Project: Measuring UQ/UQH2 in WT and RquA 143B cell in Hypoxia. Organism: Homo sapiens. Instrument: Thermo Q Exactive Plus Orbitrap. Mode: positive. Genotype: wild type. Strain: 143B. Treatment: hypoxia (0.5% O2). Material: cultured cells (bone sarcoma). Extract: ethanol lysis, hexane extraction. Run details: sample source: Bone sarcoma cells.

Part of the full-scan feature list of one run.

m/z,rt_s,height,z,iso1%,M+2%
646.636,357,4.1e4,-,-,-
750.645,358,3.4e4,-,-,-
923.788,358,6.7e4,-,-,-
927.740,358,6.2e4,1,59,-
824.646,358,3.6e4,-,-,-
740.551,358,3.5e4,-,-,-
922.782,358,9.8e4,-,-,-
776.638,358,6.8e4,-,-,-
864.669,358,4.6e4,-,-,-
943.715,358,4.5e4,1,64,45
798.544,358,4.5e4,-,-,-
824.549,358,4.1e4,-,-,-
840.513,358,4.0e4,-,-,-
858.599,358,4.0e4,-,-,-
729.523,358,3.8e4,-,-,-
765.516,358,3.8e4,-,-,-
788.886,358,3.5e4,1,74,-
924.786,358,3.5e4,-,-,-
722.492,359,5.5e4,-,-,-
830.565,359,3.7e4,-,-,-
896.742,360,5.9e4,-,-,-
897.756,360,5.2e4,-,-,-
685.554,360,7.6e4,-,-,-
897.744,361,5.0e4,-,-,-
686.555,361,4.2e4,-,-,-
901.724,361,3.8e4,1,73,-
603.525,361,3.4e4,-,-,-
798.535,362,4.3e4,1,60,-
664.696,362,4.4e4,1,48,-
802.571,362,3.7e4,-,-,-
864.661,362,3.4e4,-,-,-
903.731,363,4.3e4,-,-,-
824.649,363,3.7e4,-,-,-
750.646,363,3.3e4,-,-,-
624.617,364,3.6e4,-,-,-
842.627,364,3.7e4,-,-,-
606.632,364,3.9e4,-,-,-
872.762,365,4.2e4,-,-,-
851.706,365,3.3e4,-,-,-
893.701,365,4.2e4,-,-,-
798.545,365,4.0e4,-,-,-
877.719,365,3.5e4,1,64,-
736.561,365,4.8e4,-,-,-
624.605,366,3.6e4,-,-,-
825.700,367,3.7e4,-,-,-
799.681,367,3.7e4,-,-,-
788.887,367,3.6e4,-,-,-
842.638,367,3.3e4,-,-,-
755.561,368,5.3e4,-,-,-
800.673,368,4.2e4,-,-,-
895.718,368,3.4e4,-,-,-
798.544,370,4.3e4,-,-,-
608.572,372,7.8e4,-,-,-
624.613,372,4.3e4,-,-,-
863.674,372,4.2e4,-,-,-
929.755,372,3.3e4,1,66,-
716.514,372,4.2e4,1,58,-
606.617,372,4.1e4,-,-,-
646.633,372,3.5e4,1,46,-
806.571,373,4.3e4,-,-,-
924.797,374,4.4e4,-,-,-
700.518,375,7.9e4,1,58,-
816.651,375,5.7e4,-,-,-
606.617,375,4.1e4,-,-,-
863.683,375,4.1e4,-,-,-
788.891,375,3.4e4,-,-,-
605.620,375,6.5e4,-,-,-
819.584,375,3.4e4,-,-,-
842.623,375,3.6e4,-,-,-
703.576,375,3.4e4,-,-,-
687.566,376,6.6e4,-,-,-
919.716,376,4.0e4,1,69,-
772.279,376,3.5e4,-,-,-
877.719,376,3.4e4,-,-,-
898.764,376,5.2e4,1,63,-
903.739,376,4.9e4,1,55,-
636.583,377,4.2e4,-,-,-
609.580,377,3.9e4,-,-,-
624.603,377,4.9e4,-,-,-
872.759,378,3.9e4,-,-,-
646.634,379,3.8e4,-,-,-
842.615,382,3.7e4,-,-,-
603.525,382,3.5e4,-,-,-
755.561,383,4.4e4,-,-,-
606.617,383,4.2e4,-,-,-
804.578,383,3.4e4,1,50,-
668.620,384,6.7e4,-,-,-
606.633,384,4.4e4,-,-,-
842.612,384,3.6e4,-,-,-
863.676,385,4.1e4,-,-,-
624.612,387,4.8e4,-,-,-
798.537,387,4.3e4,-,-,-
755.557,387,4.6e4,-,-,-
629.630,388,8.8e4,-,-,-
606.632,388,4.9e4,-,-,-
879.619,389,4.1e4,-,-,-
606.618,389,3.6e4,-,-,-
788.890,389,3.4e4,-,-,-
842.618,390,3.3e4,-,-,-
875.799,391,3.7e4,-,-,-
804.579,391,3.4e4,-,-,-
606.632,391,3.8e4,-,-,-
776.661,392,4.4e4,-,-,-
722.492,392,3.7e4,-,-,-
874.788,392,6.2e4,-,-,-
606.616,393,3.6e4,-,-,-
895.716,393,6.4e4,1,62,-
755.560,393,4.3e4,-,-,-
870.704,393,3.7e4,1,58,-
853.725,394,1.1e5,1,61,21
848.779,394,6.2e4,1,54,21
905.753,394,4.4e4,1,69,42
921.733,394,4.3e4,-,-,-
879.743,394,6.8e4,-,-,-
755.554,395,4.0e4,-,-,-
788.887,395,3.4e4,-,-,-
869.699,395,6.4e4,-,-,-
737.549,395,3.5e4,-,-,-
605.605,395,3.9e4,-,-,-
606.632,396,3.5e4,-,-,-
827.710,396,1.1e5,1,55,-
790.639,396,6.9e4,-,-,-
843.696,396,6.7e4,-,-,-
822.763,396,5.6e4,-,-,-
842.616,396,3.4e4,-,-,-
879.601,397,3.8e4,-,-,-
837.237,397,7.1e4,-,-,-
887.752,397,3.8e4,1,64,-
842.604,398,3.5e4,-,-,-
822.630,398,4.7e4,-,-,-
606.632,398,3.5e4,-,-,-
776.635,399,4.2e4,-,-,-
652.659,400,4.2e4,-,-,-
624.611,400,4.7e4,1,50,-
818.564,400,3.7e4,-,-,-
606.631,400,3.7e4,-,-,-
666.637,401,7.8e4,-,-,-
801.698,401,3.9e4,-,-,-
664.617,402,4.0e4,-,-,-
624.614,402,4.2e4,-,-,-
639.616,402,6.5e4,-,-,-
817.669,402,4.6e4,-,-,-
863.676,402,3.6e4,-,-,-
788.890,402,3.4e4,-,-,-
880.619,402,3.5e4,-,-,-
638.610,403,1.5e5,-,-,-
931.769,403,3.4e4,-,-,-
842.613,403,3.3e4,-,-,-
696.651,403,4.4e4,-,-,-
605.605,403,3.4e4,-,-,-
667.641,404,3.8e4,-,-,-
818.574,404,3.7e4,-,-,-
879.614,405,4.6e4,-,-,-
660.665,405,4.2e4,-,-,-
624.621,405,4.0e4,-,-,-
628.621,408,1.5e5,-,-,-
781.575,408,3.6e4,-,-,-
605.620,408,5.8e4,-,-,-
606.631,408,4.4e4,-,-,-
624.613,408,3.6e4,-,-,-
842.600,408,3.6e4,-,-,-
790.616,409,5.5e4,-,-,-
790.639,410,6.2e4,-,-,-
629.632,411,7.4e4,-,-,-
605.621,411,5.0e4,-,-,-
660.665,411,4.0e4,-,-,-
755.550,411,3.9e4,-,-,-
893.705,411,3.5e4,-,-,-
863.657,411,3.3e4,-,-,-
788.898,411,3.3e4,-,-,-
638.634,412,5.2e4,-,-,-
606.630,412,3.7e4,-,-,-
790.639,414,6.4e4,-,-,-
638.629,414,5.8e4,-,-,-
781.568,414,3.5e4,-,-,-
764.503,414,3.4e4,-,-,-
790.638,415,5.3e4,1,19,-
889.773,415,3.4e4,-,-,-
629.632,418,7.0e4,-,-,-
790.615,418,6.4e4,1,24,-
790.639,418,6.2e4,-,-,-
776.635,419,4.1e4,-,-,-
764.503,419,3.4e4,-,-,-
708.515,419,7.7e4,1,56,-
638.626,420,5.1e4,-,-,-
776.657,420,4.3e4,-,-,-
818.588,420,4.1e4,-,-,-
605.622,421,3.6e4,-,-,-
908.773,421,6.1e4,-,-,-
923.745,421,5.9e4,-,-,-
816.648,422,4.1e4,-,-,-
902.828,422,3.6e4,-,-,-
907.773,422,9.0e4,-,-,-
883.762,422,5.6e4,-,-,-
776.657,423,4.1e4,-,-,-
818.596,423,3.5e4,-,-,-
882.758,423,1.5e5,-,-,-
877.820,424,5.9e4,-,-,-
897.730,424,1.5e5,1,59,-
876.806,424,1.1e5,-,-,-
764.504,424,3.5e4,-,-,-
924.748,424,3.5e4,-,-,-
899.738,425,4.6e4,-,-,-
605.607,425,4.3e4,-,-,-
850.793,427,1.1e5,1,64,-
846.293,427,5.8e4,1,84,64
873.720,427,4.8e4,-,-,-
857.746,427,4.3e4,-,-,-
781.575,427,3.9e4,-,-,-
871.716,427,1.5e5,1,57,-
629.632,427,7.0e4,-,-,-
790.640,428,6.4e4,-,-,-
818.587,428,3.9e4,-,-,-
863.674,428,3.4e4,-,-,-
916.789,431,3.4e4,-,-,-
915.784,432,4.5e4,-,-,-
776.635,433,4.7e4,-,-,-
790.642,433,6.9e4,-,-,-
764.504,433,3.6e4,-,-,-
660.667,433,3.4e4,-,-,-
829.726,433,7.2e4,-,-,-
818.589,433,4.2e4,-,-,-
895.716,433,4.0e4,-,-,-
638.627,433,5.4e4,1,46,-
830.728,435,4.1e4,-,-,-
776.658,436,3.8e4,-,-,-
629.634,436,7.5e4,-,-,-
624.610,436,3.8e4,-,-,-
776.634,437,4.9e4,-,-,-
605.607,437,3.8e4,-,-,-
660.667,437,3.6e4,-,-,-
790.617,437,6.3e4,1,26,-
863.674,437,3.5e4,-,-,-
845.705,437,4.8e4,1,62,-
764.524,439,3.4e4,-,-,-
895.714,440,3.6e4,-,-,-
722.491,440,3.4e4,-,-,-
764.503,442,3.7e4,-,-,-
790.641,442,6.2e4,1,18,-
790.616,444,6.5e4,-,-,-
764.523,444,3.4e4,-,-,-
790.640,444,7.5e4,-,-,-
638.624,444,6.1e4,-,-,-
776.658,444,4.9e4,-,-,-
824.553,444,4.4e4,1,45,-
813.608,444,4.2e4,-,-,-
755.550,444,4.1e4,-,-,-
660.664,444,3.7e4,1,54,-
842.623,444,3.5e4,-,-,-
629.634,445,7.3e4,-,-,-
798.535,445,5.5e4,1,41,43
895.719,445,5.0e4,1,51,-
781.573,445,3.9e4,-,-,-
863.682,445,3.7e4,-,-,-
893.698,445,3.4e4,-,-,-
842.608,445,3.3e4,-,-,-
764.503,445,3.6e4,-,-,-
776.635,445,4.7e4,-,-,-
869.748,448,5.9e4,-,-,-
895.716,449,3.9e4,-,-,-
800.643,449,3.6e4,-,-,-
800.665,450,3.5e4,-,-,-
790.640,451,7.9e4,-,-,-
660.665,451,3.8e4,-,-,-
800.641,451,3.7e4,-,-,-
722.490,451,3.5e4,-,-,-
823.644,451,3.3e4,-,-,-
917.804,452,7.1e4,1,69,-
800.662,452,3.9e4,-,-,-
790.617,453,5.9e4,-,-,-
863.672,453,3.6e4,-,-,-
617.635,455,3.9e4,-,-,-
764.502,456,3.8e4,-,-,-
800.643,457,3.7e4,-,-,-
764.502,458,4.0e4,-,-,-
910.258,459,1.0e5,-,-,-
776.656,459,5.9e4,-,-,-
629.628,461,5.9e4,-,-,-
910.791,461,7.1e4,-,-,-
957.271,461,3.4e4,-,-,-
911.255,461,4.8e4,-,-,-
762.826,461,3.7e4,-,-,-
764.524,461,3.6e4,-,-,-
926.763,461,4.5e4,-,-,-
904.844,462,4.5e4,-,-,-
909.789,462,1.1e5,-,-,-
781.572,462,3.8e4,-,-,-
734.806,462,5.0e4,-,-,-
722.490,462,3.6e4,-,-,-
925.759,462,7.6e4,-,-,-
764.503,462,4.3e4,-,-,-
686.437,462,4.3e4,1,32,-
842.619,465,3.8e4,-,-,-
781.574,465,3.4e4,-,-,-
764.524,466,3.6e4,-,-,-
878.828,467,6.6e4,-,-,-
776.635,467,4.9e4,1,23,-
762.826,467,3.8e4,-,-,-
883.772,467,1.5e5,-,-,-
638.628,467,4.4e4,-,-,-
899.746,468,1.1e5,1,57,-
884.774,468,8.7e4,-,-,-
901.744,469,3.4e4,-,-,-
638.623,470,4.8e4,1,46,-
879.840,470,3.6e4,-,-,-
781.568,470,3.7e4,-,-,-
896.893,470,3.7e4,-,-,-
776.658,471,5.2e4,-,-,-
718.818,471,3.9e4,-,-,-
755.547,471,3.8e4,-,-,-
818.592,473,4.9e4,-,-,-
776.657,473,5.0e4,-,-,-
764.503,473,4.4e4,-,-,-
732.830,476,7.6e4,1,48,-
628.627,478,1.6e5,1,44,-
857.752,479,6.2e4,1,73,-
873.734,479,5.0e4,1,59,39
895.716,479,4.2e4,-,-,-
842.618,479,3.8e4,-,-,-
893.709,479,3.6e4,-,-,-
864.659,479,3.5e4,-,-,-
722.491,479,3.5e4,-,-,-
760.864,481,9.2e4,-,-,-
842.610,482,4.0e4,-,-,-
895.717,482,3.8e4,-,-,-
762.836,483,5.0e4,-,-,-
764.503,483,4.7e4,-,-,-
761.866,484,5.7e4,-,-,-
746.844,484,4.2e4,-,-,-
629.634,487,6.0e4,-,-,-
755.552,487,4.1e4,-,-,-
774.875,487,3.8e4,-,-,-
628.623,488,1.3e5,-,-,-
842.616,488,3.9e4,-,-,-
824.551,489,4.2e4,-,-,-
764.523,489,3.8e4,-,-,-
897.725,489,3.5e4,-,-,-
841.768,492,5.5e4,-,-,-
842.627,492,3.5e4,-,-,-
764.522,493,3.5e4,-,-,-
800.643,493,3.8e4,-,-,-
629.625,493,4.9e4,-,-,-
800.665,494,4.2e4,-,-,-
764.502,494,4.1e4,-,-,-
628.629,496,1.2e5,1,48,-
815.747,497,3.6e4,-,-,-
863.667,500,3.8e4,-,-,-
628.626,501,1.3e5,1,47,-
842.621,501,4.0e4,-,-,-
776.656,501,6.5e4,-,-,-
629.635,503,6.2e4,-,-,-
842.613,507,3.9e4,-,-,-
842.623,507,3.9e4,-,-,-
863.666,509,3.5e4,-,-,-
764.502,511,4.6e4,-,-,-
842.623,515,4.1e4,-,-,-
893.706,516,4.0e4,-,-,-
750.643,516,3.3e4,-,-,-
638.630,516,4.4e4,-,-,-
895.721,516,4.1e4,1,54,-
755.553,516,4.1e4,-,-,-
835.603,516,3.5e4,-,-,-
617.646,516,5.2e4,-,-,-
911.810,518,4.9e4,1,60,-
722.491,519,3.7e4,-,-,-
764.503,520,4.5e4,-,-,-
897.733,520,4.0e4,1,46,51
927.766,520,3.6e4,1,59,46
628.627,522,1.3e5,-,-,-
776.634,522,5.1e4,-,-,-
789.896,523,8.8e4,-,-,-
638.631,525,3.6e4,-,-,-
788.893,526,1.3e5,-,-,-
618.625,526,3.8e4,-,-,-
617.647,527,4.8e4,-,-,-
791.545,532,3.4e4,-,-,-
629.628,533,4.6e4,-,-,-
776.636,534,4.6e4,-,-,-
617.638,535,4.8e4,-,-,-
791.522,535,3.3e4,-,-,-
628.631,536,1.1e5,-,-,-
791.546,537,3.4e4,-,-,-
628.627,537,1.3e5,1,39,-
722.491,537,3.3e4,-,-,-
776.657,537,6.6e4,-,-,-
816.649,537,5.9e4,-,-,-
781.572,537,4.7e4,-,-,-
863.664,537,3.7e4,-,-,-
638.630,538,4.0e4,-,-,-
893.707,538,3.3e4,-,-,-
755.554,538,4.2e4,-,-,-
791.522,540,4.2e4,-,-,-
628.632,540,1.0e5,-,-,-
804.582,542,3.4e4,-,-,-
842.618,543,4.6e4,-,-,-
618.626,543,4.5e4,-,-,-
895.709,544,3.4e4,-,-,-
617.637,545,4.9e4,-,-,-
781.578,545,4.3e4,-,-,-
835.604,545,3.4e4,-,-,-
